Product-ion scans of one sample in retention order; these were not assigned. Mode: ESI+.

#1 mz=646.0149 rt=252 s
644.008 <1000>;
528.978 <122>;
478.742 <115>;
451.395 <107>;
646.013 <106>;
334.333 <99>;
523.792 <95>;
384.056 <94>;
335.960 <92>;
644.118 <91>;
423.869 <87>;
453.530 <85>;
488.886 <85>;
420.891 <84>

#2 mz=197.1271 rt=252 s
174.973 <1000>;
156.963 <539>;
138.951 <299>;
84.959 <164>;
158.962 <164>;
191.986 <161>;
105.071 <122>;
193.003 <120>;
131.976 <114>;
110.075 <111>;
176.985 <107>;
120.953 <106>;
75.969 <104>;
129.840 <103>

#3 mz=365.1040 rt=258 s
365.104 <1000>;
347.088 <161>;
212.918 <140>;
356.929 <134>;
254.944 <127>;
125.062 <119>;
194.912 <119>;
279.037 <119>;
102.089 <114>;
214.102 <114>;
142.106 <113>;
308.937 <111>;
188.926 <110>;
162.019 <108>

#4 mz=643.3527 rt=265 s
120.083 <1000>;
226.118 <915>;
328.166 <896>;
507.224 <868>;
622.025 <830>;
602.024 <802>;
466.834 <773>;
199.120 <755>;
217.125 <755>;
387.973 <755>;
129.104 <745>;
86.097 <708>;
431.324 <708>;
507.874 <698>

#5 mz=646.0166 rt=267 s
644.011 <1000>;
450.875 <141>;
299.187 <133>;
420.846 <129>;
461.399 <123>;
185.048 <117>;
436.244 <111>;
489.919 <111>;
345.226 <106>;
430.793 <106>;
436.397 <106>;
397.899 <105>;
416.230 <105>;
377.918 <103>

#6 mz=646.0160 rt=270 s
644.008 <1000>;
497.153 <120>;
460.550 <101>;
517.944 <98>;
515.775 <94>;
508.281 <93>;
148.034 <92>;
465.246 <92>;
471.191 <92>;
646.021 <92>;
408.834 <90>;
412.398 <88>;
504.859 <88>;
129.098 <86>

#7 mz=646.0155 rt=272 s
644.010 <1000>;
402.831 <132>;
437.528 <128>;
422.487 <125>;
239.054 <111>;
597.236 <107>;
458.194 <104>;
448.765 <103>;
564.229 <101>;
584.340 <101>;
364.874 <100>;
623.355 <98>;
570.678 <97>;
455.827 <96>

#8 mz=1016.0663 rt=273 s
325.187 <1000>;
169.134 <946>;
197.129 <659>;
143.117 <593>;
183.150 <487>;
230.111 <454>;
396.228 <428>;
205.121 <402>;
572.326 <396>;
426.234 <357>;
572.836 <341>;
298.173 <326>;
282.179 <313>;
171.114 <304>

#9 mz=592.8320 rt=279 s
278.189 <1000>;
279.195 <270>;
233.133 <193>;
226.118 <107>;
197.100 <104>;
244.162 <101>;
179.088 <79>;
185.092 <68>;
399.876 <66>;
217.139 <64>;
550.199 <63>;
91.056 <62>;
444.902 <62>;
191.108 <61>

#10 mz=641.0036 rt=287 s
489.308 <1000>;
602.022 <938>;
622.031 <717>;
366.874 <699>;
330.900 <664>;
450.850 <664>;
578.780 <646>;
275.936 <620>;
383.005 <611>;
362.865 <602>;
66.956 <593>;
508.237 <575>;
602.102 <575>;
637.996 <575>

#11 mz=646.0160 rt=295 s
644.012 <1000>;
136.072 <152>;
426.829 <149>;
493.843 <126>;
197.109 <117>;
426.714 <117>;
338.420 <114>;
384.044 <114>;
460.282 <113>;
489.400 <108>;
478.429 <104>;
601.889 <104>;
355.946 <102>;
459.834 <102>

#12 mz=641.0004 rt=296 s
602.022 <1000>;
279.039 <451>;
622.024 <448>;
603.023 <381>;
385.850 <331>;
493.119 <327>;
519.792 <319>;
119.087 <307>;
382.814 <288>;
360.366 <280>;
603.422 <280>;
233.053 <276>;
529.792 <269>;
399.816 <265>

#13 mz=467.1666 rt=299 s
467.164 <1000>;
365.843 <172>;
352.205 <157>;
451.173 <137>;
327.873 <135>;
186.976 <130>;
329.890 <126>;
379.359 <126>;
290.890 <123>;
411.176 <123>;
120.080 <116>;
233.116 <113>;
202.049 <111>;
172.891 <110>

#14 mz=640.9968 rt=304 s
602.020 <1000>;
622.027 <536>;
345.168 <438>;
358.881 <412>;
603.029 <412>;
446.861 <402>;
519.289 <381>;
467.805 <361>;
187.027 <351>;
298.909 <351>;
301.026 <351>;
308.993 <351>;
507.825 <351>;
386.835 <345>

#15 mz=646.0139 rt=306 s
644.008 <1000>;
87.057 <151>;
211.148 <139>;
135.091 <134>;
450.221 <122>;
622.014 <116>;
619.237 <112>;
295.120 <107>;
443.419 <107>;
437.906 <104>;
420.218 <103>;
433.881 <103>;
375.175 <101>;
519.778 <100>

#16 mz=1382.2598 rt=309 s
244.165 <1000>;
578.299 <943>;
1363.732 <900>;
226.118 <891>;
268.166 <744>;
367.237 <730>;
1364.728 <730>;
473.240 <725>;
410.242 <716>;
776.462 <699>;
682.357 <654>;
460.223 <562>;
682.864 <557>;
465.211 <547>

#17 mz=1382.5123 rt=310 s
268.165 <1000>;
437.221 <710>;
1363.718 <706>;
367.235 <693>;
460.217 <592>;
410.237 <562>;
473.235 <535>;
211.144 <526>;
566.326 <502>;
1364.723 <471>;
226.120 <460>;
169.098 <447>;
682.366 <430>;
183.150 <423>

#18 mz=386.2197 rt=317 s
237.101 <1000>;
219.090 <609>;
183.069 <548>;
201.081 <526>;
220.094 <133>;
238.105 <116>;
202.081 <101>;
255.113 <96>;
363.205 <82>;
239.106 <78>;
235.063 <62>;
345.194 <60>;
255.071 <58>;
258.082 <58>

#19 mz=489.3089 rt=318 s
237.100 <1000>;
219.091 <468>;
201.079 <311>;
183.068 <282>;
363.205 <167>;
345.189 <111>;
238.105 <89>;
202.081 <78>;
189.087 <76>;
184.074 <67>;
273.137 <64>;
428.851 <63>;
217.079 <62>;
327.185 <61>

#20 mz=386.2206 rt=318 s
237.101 <1000>;
219.090 <767>;
201.080 <558>;
183.070 <441>;
238.102 <102>;
258.079 <100>;
202.082 <82>;
363.205 <72>;
184.072 <71>;
235.062 <60>;
299.012 <58>;
239.106 <53>;
236.973 <52>;
255.115 <47>

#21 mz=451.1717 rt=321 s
451.171 <1000>;
330.885 <119>;
308.382 <108>;
370.883 <104>;
146.815 <99>;
388.925 <93>;
414.302 <90>;
291.908 <87>;
248.999 <86>;
278.850 <86>;
317.862 <86>;
376.050 <86>;
309.206 <85>;
323.053 <84>

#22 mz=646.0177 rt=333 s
644.009 <1000>;
502.812 <110>;
381.846 <108>;
279.165 <107>;
456.817 <104>;
424.954 <100>;
344.101 <97>;
309.913 <95>;
335.039 <95>;
234.131 <94>;
359.250 <91>;
425.352 <89>;
541.366 <89>;
349.041 <88>

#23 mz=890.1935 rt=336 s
644.009 <1000>;
269.174 <265>;
645.015 <152>

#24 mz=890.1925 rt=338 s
644.011 <1000>;
269.172 <270>;
645.012 <123>;
270.177 <47>

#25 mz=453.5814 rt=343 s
265.133 <1000>;
229.110 <784>;
247.121 <767>;
211.098 <411>;
269.166 <390>;
269.923 <381>;
151.078 <364>;
207.064 <360>;
207.101 <347>;
393.978 <343>;
171.017 <339>;
381.187 <339>;
330.392 <326>;
377.848 <322>

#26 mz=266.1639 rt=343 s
131.000 <1000>;
211.100 <501>;
247.121 <469>;
98.976 <424>;
149.014 <414>;
209.089 <275>;
112.992 <242>;
229.112 <228>;
248.124 <182>;
97.010 <166>;
136.934 <160>;
81.071 <156>;
123.085 <150>;
116.988 <141>

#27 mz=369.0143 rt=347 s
268.262 <1000>;
301.167 <337>;
312.943 <195>;
228.929 <191>;
110.974 <181>;
295.844 <171>;
294.362 <167>;
269.936 <163>;
265.143 <159>;
216.053 <157>;
243.066 <157>;
261.917 <157>;
277.101 <151>;
311.865 <151>

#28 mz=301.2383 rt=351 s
284.295 <1000>;
106.088 <811>;
95.084 <732>;
214.923 <654>;
233.105 <556>;
217.909 <490>;
84.957 <471>;
250.904 <464>;
196.975 <451>;
260.904 <451>;
118.926 <444>;
84.888 <438>;
210.944 <438>;
216.971 <438>

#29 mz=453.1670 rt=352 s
453.168 <1000>;
206.995 <119>;
386.381 <113>;
353.901 <111>;
369.861 <111>;
321.209 <109>;
394.275 <109>;
359.251 <106>;
231.066 <104>;
120.089 <103>;
332.855 <101>;
343.902 <100>;
155.000 <97>;
185.105 <97>

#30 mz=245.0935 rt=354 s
135.080 <1000>;
107.085 <847>;
110.974 <835>;
123.038 <678>;
98.974 <554>;
114.032 <524>;
132.044 <472>;
91.053 <436>;
119.085 <380>;
108.091 <351>;
105.070 <309>;
181.073 <271>;
84.961 <264>;
209.049 <242>

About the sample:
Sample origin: Homo sapiens
MS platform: maXis
Study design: Human breast milk was extracted with different solvents to compare extraction efficiency for untargeted metabolomics. Runs include blanks, dilution tests and solvent screen samples.
Preparation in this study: Breast milk extracted with different solvents; C18 reversed-phase UHPLC, Bruker maXis Impact, positive mode LC-MS/MS.
Sample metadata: dilution factor: 1; material: breast milk; method: C18 RP-UHPLC, positive mode, maXis Impact
Title: Breast Milk metabolomics - Solvent Screen
MassIVE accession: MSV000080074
